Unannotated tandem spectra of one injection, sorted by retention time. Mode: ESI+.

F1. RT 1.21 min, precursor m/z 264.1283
m/z	I(rel)
84.0717	31
86.0894	86
98.0552	14
110.0647	31
120.0755	31
122.0635	24
129.0953	24
136.0738	15
147.0550	19
147.1031	22
157.1294	100
158.0696	16
158.1333	29
166.0583	20
171.1105	14
185.1236	18
226.1497	20
242.1975	15
244.1655	69
246.0922	37
251.0727	18
264.1311	42

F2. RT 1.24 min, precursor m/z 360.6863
m/z	I(rel)
84.0473	16
84.0744	35
86.0889	65
102.0482	14
110.0476	16
110.0651	44
116.0633	100
129.0966	51
142.1169	17
167.0854	16
176.1145	16
183.0991	14
183.1391	14
185.1294	17
199.1818	20
233.0616	14
243.0413	14
244.1284	24
289.1588	33
303.1558	15
355.1626	14
360.6901	34

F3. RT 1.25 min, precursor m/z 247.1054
m/z	I(rel)
84.0742	8
102.0494	12
110.0655	7
120.0741	59
123.0750	21
128.0554	16
129.0645	15
130.0641	7
132.0749	14
141.0527	7
144.0727	10
156.0767	100
157.0777	16
160.0723	7
170.0554	8
174.0882	35
188.0703	14
202.0821	7
212.0686	7
229.0929	7
230.0799	25
247.1051	35

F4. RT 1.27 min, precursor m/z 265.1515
m/z	I(rel)
84.0738	11
86.0877	13
93.0401	4
103.0470	20
110.0617	4
120.0279	3
120.0746	100
121.0783	13
132.0925	4
201.0938	3
206.1001	4
209.0899	4
214.0488	3
214.1244	4
219.1442	11
227.1276	4
249.1102	4
265.1517	15

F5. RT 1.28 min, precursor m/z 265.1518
m/z	I(rel)
84.0717	5
86.0888	10
105.0653	4
118.0799	4
120.0736	100
121.0776	13
123.0347	4
136.0711	4
159.0800	4
175.0347	3
219.1461	5
244.1626	6
265.1528	11

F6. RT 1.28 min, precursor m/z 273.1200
m/z	I(rel)
84.0355	100
85.0182	34
97.0672	19
110.0649	53
116.0638	60
120.0744	31
127.0870	20
129.0944	46
130.0403	37
130.0587	79
136.0728	27
143.1083	20
155.0844	30
159.0875	24
169.0759	19
176.0888	20
186.0882	22
219.1078	24
226.1459	21
256.1422	31
259.1083	23
270.0921	20

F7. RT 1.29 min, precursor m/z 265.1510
m/z	I(rel)
86.0881	20
101.0984	3
103.0461	8
110.0664	13
112.0842	4
117.0958	4
118.0602	4
120.0366	4
120.0749	100
121.0790	13
129.0963	3
136.0730	3
156.0722	6
157.1282	10
162.0187	4
162.1021	3
183.1478	4
209.1243	5
219.1416	7
220.1449	4
244.1583	8
265.1514	7

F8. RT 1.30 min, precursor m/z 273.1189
m/z	I(rel)
81.0199	27
84.0352	68
85.0188	32
86.0889	53
88.0308	21
110.0636	59
116.0636	70
119.0607	23
125.0635	28
130.0421	27
130.0596	100
133.0563	24
155.0697	55
180.0775	20
208.0455	24
216.0835	21
219.1004	32
221.0998	23
226.1551	43
249.0933	26
256.1429	37
266.1306	34

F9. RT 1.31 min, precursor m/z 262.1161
m/z	I(rel)
85.0307	11
86.0867	21
115.0466	16
117.0511	7
118.0571	15
120.0738	18
129.0951	12
130.0550	13
132.0742	38
136.0705	15
143.0683	15
144.0739	13
146.0548	65
159.0863	21
170.0546	17
188.0679	100
189.0691	13
197.1229	14
205.0934	36
216.1077	29
244.1612	9
262.1162	26

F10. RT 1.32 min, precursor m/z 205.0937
m/z	I(rel)
91.0455	7
103.0455	6
114.0345	6
115.0471	3
120.0739	100
121.0762	8
131.0427	17
132.0750	23
146.0552	9
148.0686	8
160.0708	7
177.0977	34
188.0681	27
205.0932	97

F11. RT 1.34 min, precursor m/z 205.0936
m/z	I(rel)
91.0452	19
92.0520	3
103.0469	7
105.0611	4
110.0671	5
114.0368	8
117.0468	4
118.0578	3
120.0735	89
121.0771	4
131.0433	9
132.0755	18
141.0448	4
146.0560	14
148.0697	10
153.9562	4
159.0874	3
164.0790	3
177.0997	24
178.1158	3
188.0683	32
205.0929	100

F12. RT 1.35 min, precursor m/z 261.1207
m/z	I(rel)
91.0439	1
98.0518	2
107.0424	25
108.0460	2
113.0664	3
119.0433	4
136.0694	28
137.0700	3
146.0535	2
147.0366	3
153.0602	1
154.0684	7
155.0764	14
170.0579	2
187.0816	1
188.0685	4
188.1035	2
197.1234	1
205.0937	3
233.1254	7
234.1280	1
261.1203	100

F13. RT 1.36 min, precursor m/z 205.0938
m/z	I(rel)
91.0466	9
110.0667	10
114.0354	29
117.0636	12
120.0746	100
130.0590	26
131.0374	10
135.0505	12
138.0512	13
143.0674	8
144.0785	9
146.0547	44
152.0833	8
160.0753	12
164.0964	11
177.0953	23
178.0526	20
183.0003	8
184.0645	10
188.0658	77
189.0586	9
205.0941	97

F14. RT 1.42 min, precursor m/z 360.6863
m/z	I(rel)
84.0363	9
84.0726	20
86.0875	11
110.0638	44
111.0671	6
116.0639	100
129.0962	32
139.0474	7
176.1133	10
181.0555	10
226.1192	10
227.1119	8
235.1156	8
251.1479	8
289.1544	27
303.1550	12
305.1681	9
312.1618	9
327.1275	9
336.1264	13
337.1469	6
360.6857	59

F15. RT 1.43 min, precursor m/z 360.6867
m/z	I(rel)
84.0368	20
84.0725	28
86.0868	12
95.0513	5
110.0638	100
111.0716	6
116.0644	91
129.0956	51
139.0730	6
176.1121	22
181.0529	14
223.1510	7
226.1171	11
236.1168	6
239.1401	6
280.1544	6
289.1552	51
312.1598	15
333.0527	7
336.1281	10
355.1584	8
360.6855	81

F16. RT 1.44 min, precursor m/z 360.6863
m/z	I(rel)
84.0351	18
84.0710	43
86.0895	14
110.0643	59
111.0690	9
116.0635	94
117.0676	10
129.0953	47
156.0740	20
166.0561	8
176.1135	15
177.1200	7
181.0540	11
235.1141	15
236.1444	6
239.1450	8
251.1455	6
289.1539	43
321.1227	7
335.1175	7
359.1305	8
360.6866	100

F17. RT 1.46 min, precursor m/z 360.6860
m/z	I(rel)
84.0350	6
84.0710	13
86.0881	10
110.0649	47
116.0646	100
129.0968	32
156.0702	6
159.0833	6
166.0539	7
176.1141	10
181.0586	6
207.1483	5
226.1155	11
274.1176	8
289.1572	20
303.1552	10
333.0474	6
336.1252	8
348.1387	5
352.1728	6
355.1602	7
360.6847	58

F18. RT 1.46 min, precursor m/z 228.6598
m/z	I(rel)
84.0725	53
85.0760	6
86.0891	43
99.0570	8
101.0993	8
116.0646	100
117.0662	6
129.0965	50
130.0646	6
130.1005	5
138.1222	6
152.1324	6
157.1268	23
183.1473	23
185.1606	7
197.1604	10
200.1689	17
203.1141	13
206.8893	5
210.1555	14
221.0858	5
227.1317	8

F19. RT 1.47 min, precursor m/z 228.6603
m/z	I(rel)
76.0315	6
84.0722	57
85.0744	11
86.0896	28
87.0916	11
101.0980	9
105.9321	8
116.0624	78
117.0682	12
118.0621	7
129.0961	100
132.0762	8
138.1170	7
157.1315	19
158.1335	7
177.0961	6
181.0920	8
183.1112	6
197.1559	13
200.1711	21
211.1143	8
211.1431	11

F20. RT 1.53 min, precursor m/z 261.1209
m/z	I(rel)
91.0462	2
98.0521	4
107.0420	15
108.0455	1
113.0638	2
119.0425	2
136.0699	33
137.0723	3
147.0386	3
153.0596	1
154.0686	6
155.0766	9
188.1024	1
233.1244	5
261.1208	100

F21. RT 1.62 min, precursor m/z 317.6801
m/z	I(rel)
84.0359	12
84.0721	24
91.0462	8
102.0474	10
119.0433	12
129.0962	53
130.0435	21
136.0698	100
137.0732	8
147.0706	22
173.1237	11
199.1109	12
227.0990	23
244.1261	57
244.1631	27
245.1305	10
255.1097	12
256.1630	11
286.1629	55
292.1648	23
300.1654	10
309.1650	8

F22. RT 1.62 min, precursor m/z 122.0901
m/z	I(rel)
95.0415	4
103.0487	5
105.0630	100
106.0674	8
122.0908	37

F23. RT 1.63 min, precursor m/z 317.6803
m/z	I(rel)
84.0362	16
84.0728	25
91.0465	9
101.0631	7
119.0425	9
129.0962	49
130.0444	13
136.0701	100
147.0388	9
147.0710	21
199.1124	12
227.1010	25
244.1269	61
244.1617	24
245.1289	9
255.1107	8
256.1642	13
286.1634	50
292.1631	21
295.1706	7
300.1684	9
309.1643	8

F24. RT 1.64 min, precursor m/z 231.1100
m/z	I(rel)
115.0467	5
118.0532	3
130.0592	9
143.0681	22
144.0749	12
145.0694	3
146.0550	6
154.0578	13
156.0759	11
157.0821	6
158.0920	100
159.0978	10
167.0679	7
168.0775	14
169.0800	8
188.0670	11
214.0848	42
231.1116	28

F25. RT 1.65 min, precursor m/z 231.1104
m/z	I(rel)
86.0892	3
117.0490	3
130.0590	20
143.0672	25
144.0737	7
146.0494	4
154.0591	9
158.0916	100
159.0936	11
167.0689	9
168.0766	24
169.0782	5
172.0705	4
188.0672	11
196.0690	4
214.0830	32
215.0849	3
231.1096	16

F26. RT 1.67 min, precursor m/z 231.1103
m/z	I(rel)
130.0619	13
143.0678	28
144.0734	7
146.0542	6
154.0597	7
156.0754	4
157.0880	5
158.0916	100
159.0970	16
168.0766	21
185.1018	4
188.0670	20
214.0827	62
215.0862	8
231.1108	37

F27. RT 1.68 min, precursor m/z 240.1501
m/z	I(rel)
82.0441	12
86.0865	100
87.0900	17
95.0520	19
97.0636	20
108.0773	12
110.0635	28
125.1002	12
130.0470	12
138.0602	16
149.9562	12
156.0698	22
166.0535	39
177.0900	12
182.1232	13
192.0250	12
193.0277	15
208.1189	13
210.0674	16
224.1560	18
234.1170	24
235.1161	78

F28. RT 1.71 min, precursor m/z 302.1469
m/z	I(rel)
84.0378	5
86.0884	13
97.0748	4
116.0620	10
125.0647	5
130.0596	8
143.0694	5
144.0765	6
146.0499	6
153.1005	4
157.1283	17
185.1188	6
188.0628	27
197.0679	4
205.0943	38
207.0661	5
215.0605	6
221.0592	4
239.0291	5
261.1193	4
275.0835	4
302.1465	100

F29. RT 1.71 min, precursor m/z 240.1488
m/z	I(rel)
82.0487	13
86.0875	100
94.0469	11
98.9716	10
110.0636	82
111.0658	10
122.0689	12
129.0916	10
130.0598	18
136.0833	10
141.0950	9
152.0562	9
153.0484	9
165.0968	19
166.0536	46
168.0478	10
175.0694	10
178.1308	10
192.0294	11
209.1329	9
223.1550	13
234.1185	34

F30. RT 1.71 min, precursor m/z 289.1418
m/z	I(rel)
84.0350	18
84.0715	13
86.0887	24
98.0492	14
106.0383	14
115.0799	27
120.0720	61
129.0956	28
130.0581	52
132.0711	12
143.1119	17
159.0836	15
170.0534	21
188.0687	35
189.0670	17
212.1367	14
213.1079	21
226.1236	17
234.1331	20
245.1228	31
257.1434	100
258.1537	19

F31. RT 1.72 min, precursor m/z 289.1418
m/z	I(rel)
84.0346	15
84.0721	30
86.0879	16
106.0417	16
120.0736	27
129.0956	44
130.0599	67
131.0595	11
142.0625	11
159.0849	40
170.0579	22
173.0836	17
188.0657	16
195.1097	10
199.0799	11
205.1006	10
219.1364	10
226.1502	15
234.1356	26
236.1302	11
245.1278	15
257.1437	100

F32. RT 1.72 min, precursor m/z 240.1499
m/z	I(rel)
83.0513	9
84.0683	9
86.0889	100
87.0913	9
95.0506	15
110.0650	66
116.0636	9
136.0689	11
157.0756	8
158.9609	8
161.1134	8
163.0970	7
166.0579	9
178.1330	14
190.1318	10
192.0329	9
214.1310	9
223.1524	22
225.1172	12
226.1629	7
234.1247	15
235.1164	20

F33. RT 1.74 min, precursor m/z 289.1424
m/z	I(rel)
84.0372	15
84.0716	17
86.0878	13
115.0800	9
120.0735	35
129.0960	14
130.0574	25
132.0953	10
139.0813	13
142.0592	11
146.0562	12
159.0851	26
170.0585	10
179.1154	9
184.1093	9
188.0676	25
189.0693	14
212.1373	19
234.1363	17
236.1389	10
248.1346	9
257.1429	100

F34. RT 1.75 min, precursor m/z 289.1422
m/z	I(rel)
82.0557	9
84.0383	17
84.0755	14
111.0869	7
118.0597	12
120.0742	23
129.0971	21
130.0584	74
142.0611	16
143.1111	8
158.0958	9
159.0875	37
170.0576	19
179.1143	11
188.0602	8
195.1095	8
205.0922	8
208.1430	9
212.1402	7
256.1485	8
257.1418	100
258.1409	9

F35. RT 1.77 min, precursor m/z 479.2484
m/z	I(rel)
84.0720	13
86.0870	29
110.0669	27
116.0659	12
136.0726	21
183.1461	100
187.1026	41
203.0992	37
211.1127	13
211.1422	53
229.1515	36
249.0895	15
253.1194	14
269.1117	49
270.1439	19
271.1380	15
284.1608	53
285.1606	17
286.1595	14
287.1708	11
374.2065	17
477.2421	19

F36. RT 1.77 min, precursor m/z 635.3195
m/z	I(rel)
86.0887	6
129.0943	5
136.0666	6
147.0668	6
147.1077	7
153.0948	13
181.0927	25
188.0673	4
217.0935	5
244.1225	10
244.1637	21
245.0880	6
254.1246	7
282.1628	7
284.1731	5
328.1676	9
329.1701	5
391.2432	4
617.2899	5
632.3763	9
633.3789	6
635.3210	100

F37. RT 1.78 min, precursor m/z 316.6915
m/z	I(rel)
84.0729	26
86.0882	7
120.0741	33
125.0651	13
129.0972	11
130.0609	7
130.0792	7
136.0706	12
147.1071	11
153.0982	12
159.1074	15
181.0925	7
199.1114	23
226.1575	8
227.1130	19
244.1641	49
255.1124	14
264.1353	8
277.1558	8
286.1645	100
300.1678	36
301.1772	8

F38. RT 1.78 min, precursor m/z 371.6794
m/z	I(rel)
80.0022	6
84.0729	10
86.0903	8
91.0473	6
115.0794	8
116.0694	7
136.0695	100
167.0742	8
195.1155	10
225.1032	7
235.1285	9
236.0728	7
252.1313	8
266.1233	6
273.1673	10
275.1369	7
283.0372	6
286.1579	8
292.1753	6
313.1642	9
320.1734	7
322.1649	7

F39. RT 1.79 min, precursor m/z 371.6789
m/z	I(rel)
84.0721	23
112.0757	26
116.0632	22
129.0975	30
136.0708	100
137.0696	44
167.0525	22
181.0932	23
199.1757	21
204.1023	19
247.0972	25
252.0560	20
252.1405	27
261.1191	26
275.1458	29
286.1740	23
291.1661	21
292.1724	39
306.1299	32
307.1241	23
320.1771	29
329.0610	25

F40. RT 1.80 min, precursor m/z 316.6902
m/z	I(rel)
84.0725	22
86.0885	13
120.0737	52
125.0636	16
129.0963	19
130.0598	14
130.0804	8
136.0721	13
142.0786	10
147.1076	17
148.0547	11
159.1097	20
199.1117	23
227.1143	8
244.1619	64
245.1626	11
255.1081	27
264.1390	8
277.1619	13
286.1669	100
287.1649	8
300.1703	38

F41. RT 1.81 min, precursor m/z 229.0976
m/z	I(rel)
84.0350	5
86.0889	6
113.9596	4
125.0653	18
153.0973	10
181.0935	100
182.0946	8
229.0981	44

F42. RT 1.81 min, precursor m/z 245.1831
m/z	I(rel)
84.0302	5
84.0685	5
86.0881	100
87.0884	9
120.0615	5
121.0771	6
125.0665	5
128.0166	5
129.0484	5
130.0488	7
132.0967	7
154.0747	5
156.0730	7
166.0563	5
181.0904	6
197.1245	6
198.1293	16
217.1305	6
226.1184	10
228.1355	5
230.1457	5
245.1811	8

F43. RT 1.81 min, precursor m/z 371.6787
m/z	I(rel)
84.0353	19
91.0451	19
97.0284	7
112.0716	7
119.0433	16
134.0563	11
136.0702	100
137.0728	7
162.0940	9
172.0030	8
188.1055	8
189.0398	9
195.1461	7
205.0865	9
227.1734	9
233.1207	7
252.1362	19
261.1120	8
269.0583	7
305.1128	22
320.1665	14
325.1505	9

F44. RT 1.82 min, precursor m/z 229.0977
m/z	I(rel)
125.0645	21
153.0963	9
181.0933	100
182.0957	7
229.0982	51

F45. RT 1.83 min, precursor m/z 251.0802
m/z	I(rel)
83.0462	12
86.0882	18
91.0442	12
110.0657	21
111.0708	9
116.0395	10
118.0575	11
120.0733	50
121.0741	10
136.9413	10
156.0741	13
166.0860	9
175.1133	10
193.0547	12
203.0970	11
206.1135	15
210.1199	11
224.1116	11
244.0925	13
244.1629	16
246.1514	13
251.0800	100

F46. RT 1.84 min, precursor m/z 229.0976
m/z	I(rel)
84.0351	4
125.0650	27
153.0971	8
181.0929	100
182.0975	11
229.0978	60

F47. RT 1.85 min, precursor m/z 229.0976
m/z	I(rel)
125.0647	26
153.0975	8
181.0932	100
182.0972	10
229.0974	55

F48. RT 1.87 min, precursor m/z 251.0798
m/z	I(rel)
84.0734	7
85.9056	7
86.0851	7
98.0509	6
105.0662	27
110.0648	17
120.0735	31
121.0779	8
129.0960	21
140.9968	6
143.1139	11
146.0566	6
156.0732	11
167.0569	5
175.0928	5
179.0843	5
188.0689	7
198.0729	5
205.0190	8
207.1207	5
234.0990	7
251.0829	100

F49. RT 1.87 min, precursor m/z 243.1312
m/z	I(rel)
84.0349	19
86.0892	45
93.0631	3
102.0488	7
103.0504	4
110.0653	25
120.0749	13
129.0580	15
135.0648	3
140.0844	5
142.1181	5
152.1008	4
171.0933	4
176.0161	4
197.1237	100
198.1312	10
206.0742	4
218.1350	5
223.0876	4
225.1207	33
227.1112	4
243.1301	6

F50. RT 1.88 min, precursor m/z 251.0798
m/z	I(rel)
84.0732	11
86.0893	11
103.0468	8
105.0604	9
109.0683	5
110.0637	16
114.0824	5
120.0725	27
122.0903	6
130.0819	5
130.0993	4
156.0712	9
166.0822	7
186.1016	5
187.1437	5
191.1061	4
195.1236	5
205.1324	9
225.1537	5
242.1851	6
244.1641	10
251.0800	100

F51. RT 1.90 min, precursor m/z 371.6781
m/z	I(rel)
76.0307	8
86.0879	8
91.0465	11
110.0588	7
119.0393	8
125.0645	8
130.0564	5
136.0702	100
157.1066	7
185.0895	8
185.1205	16
194.0522	5
233.1283	7
236.1017	6
239.0779	7
239.1004	8
252.1336	16
292.1738	16
301.0337	6
303.1270	6
317.8666	6
320.1609	14

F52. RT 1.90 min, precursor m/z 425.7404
m/z	I(rel)
84.0710	17
86.0869	72
110.0666	39
116.0639	70
129.0946	50
131.1134	46
156.0703	32
176.1142	16
181.0930	33
195.1022	15
197.1243	24
203.0972	11
229.0937	18
235.1166	19
244.1283	12
292.2011	11
318.1586	11
360.6971	18
369.2081	16
369.6994	16
408.2173	15
425.7449	100

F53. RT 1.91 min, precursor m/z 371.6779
m/z	I(rel)
76.0293	11
84.0699	6
86.0876	10
91.0492	6
110.0641	12
112.0816	7
119.0398	7
129.0929	9
136.0699	100
137.0753	12
157.1023	7
170.0530	7
185.1238	27
209.1138	9
233.1284	16
239.1033	10
239.1298	10
244.1130	7
252.1351	17
292.1752	11
320.1691	17
329.0194	8

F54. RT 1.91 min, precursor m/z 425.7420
m/z	I(rel)
86.0878	100
101.0646	20
110.0642	36
116.0641	58
128.0972	13
129.0993	15
130.0571	15
131.1133	24
181.0939	19
197.0732	22
203.0982	21
208.0879	13
226.1136	13
229.0976	19
244.0865	13
251.1518	14
253.1243	19
360.6862	17
369.2057	16
389.1670	14
408.2382	14
425.7379	54

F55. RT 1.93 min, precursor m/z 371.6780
m/z	I(rel)
76.0312	7
84.0728	7
86.0905	6
112.0828	10
120.0562	5
133.0528	6
136.0699	100
137.0725	8
157.0932	5
157.1281	5
173.0876	5
180.0477	5
185.1234	57
186.1272	8
188.1004	6
195.1139	5
239.1025	8
252.1367	8
275.1490	8
292.1740	7
316.1550	5
320.1670	12

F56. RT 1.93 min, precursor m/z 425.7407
m/z	I(rel)
84.0733	21
86.0875	100
110.0642	50
116.0643	73
129.0965	40
131.1126	18
144.0686	17
203.0974	67
208.0970	21
217.1140	16
225.1207	34
226.0779	24
226.1143	21
242.1459	22
244.1260	16
251.1526	19
253.1206	33
360.1955	30
360.6952	25
377.2150	16
408.2235	23
425.7422	62

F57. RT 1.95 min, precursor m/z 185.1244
m/z	I(rel)
86.0878	35
87.0902	2
89.0633	1
112.1056	9
114.0841	5
140.1005	6
141.1035	1
157.1279	12
158.1301	2
185.1242	100

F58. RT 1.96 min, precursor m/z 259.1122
m/z	I(rel)
84.0719	14
85.0776	8
90.0515	8
98.0563	7
110.0643	11
116.0644	9
120.0751	11
122.0596	10
129.0952	19
132.0757	6
138.0552	7
164.0739	7
203.0851	6
214.9358	7
224.1216	7
225.0922	7
233.1226	7
241.1366	7
249.0732	6
249.1527	8
254.1919	6
259.1120	100

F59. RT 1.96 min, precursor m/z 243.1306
m/z	I(rel)
84.0360	50
85.0419	8
86.0883	100
87.0954	4
101.0632	4
102.0490	4
110.0649	7
120.0760	9
121.0753	4
130.0415	5
131.0473	6
132.0976	5
141.0583	6
141.0976	7
175.1121	4
178.1280	5
197.1251	88
198.1283	7
212.0578	4
225.1215	85
226.1290	4
243.1297	10

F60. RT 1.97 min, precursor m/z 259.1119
m/z	I(rel)
84.0735	8
86.0812	5
98.0548	6
110.0618	5
116.0648	10
120.0732	15
121.0706	6
129.0966	8
136.0671	16
147.0815	6
152.0663	6
168.9676	5
169.1022	7
170.0598	5
171.0895	6
177.0441	9
185.0697	6
194.0807	5
210.0593	8
242.1392	6
244.1616	7
259.1130	100

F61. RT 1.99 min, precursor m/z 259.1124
m/z	I(rel)
83.0528	5
86.0885	7
96.0519	5
103.0478	5
107.0440	7
110.0639	6
116.0633	9
120.0735	8
129.1016	15
130.0460	6
132.0733	10
136.0698	6
144.0717	6
154.0612	8
155.0774	12
158.1160	7
160.0225	5
162.0171	5
181.0712	6
218.0634	5
253.0569	6
259.1126	100

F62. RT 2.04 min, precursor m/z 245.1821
m/z	I(rel)
81.0246	4
86.0874	100
101.0495	4
101.0616	4
103.0478	6
104.0489	5
114.0488	4
120.0730	25
130.0440	16
146.0064	4
154.0687	6
156.0683	8
157.1267	6
175.1151	4
202.0865	5
214.2060	4
217.1321	6
224.0498	5
226.1141	5
228.0983	7
228.1424	7
245.1817	29

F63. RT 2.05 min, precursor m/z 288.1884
m/z	I(rel)
84.0359	10
86.0878	100
106.0408	7
110.0665	11
116.0650	10
120.0750	32
128.1008	41
129.0619	7
129.0962	69
130.0605	46
132.0937	18
136.0698	11
143.1107	16
157.0909	29
158.0914	9
159.0857	7
171.1098	8
175.1029	25
217.0785	8
229.0990	10
245.1258	16
288.1920	9

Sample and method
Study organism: Homo sapiens
Instrument: maXis
Preparation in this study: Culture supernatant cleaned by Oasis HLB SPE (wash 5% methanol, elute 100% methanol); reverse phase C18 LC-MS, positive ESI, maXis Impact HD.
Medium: tryptic soy broth
Extract: SPE, 100% methanol elution
Material: culture supernatant
Setting: aerobic
Method: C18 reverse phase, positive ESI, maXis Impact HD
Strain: Bacillus smithii 7 3 47FAA
Title: HMP cultures full set
Keywords: bacteria, cultures, gut
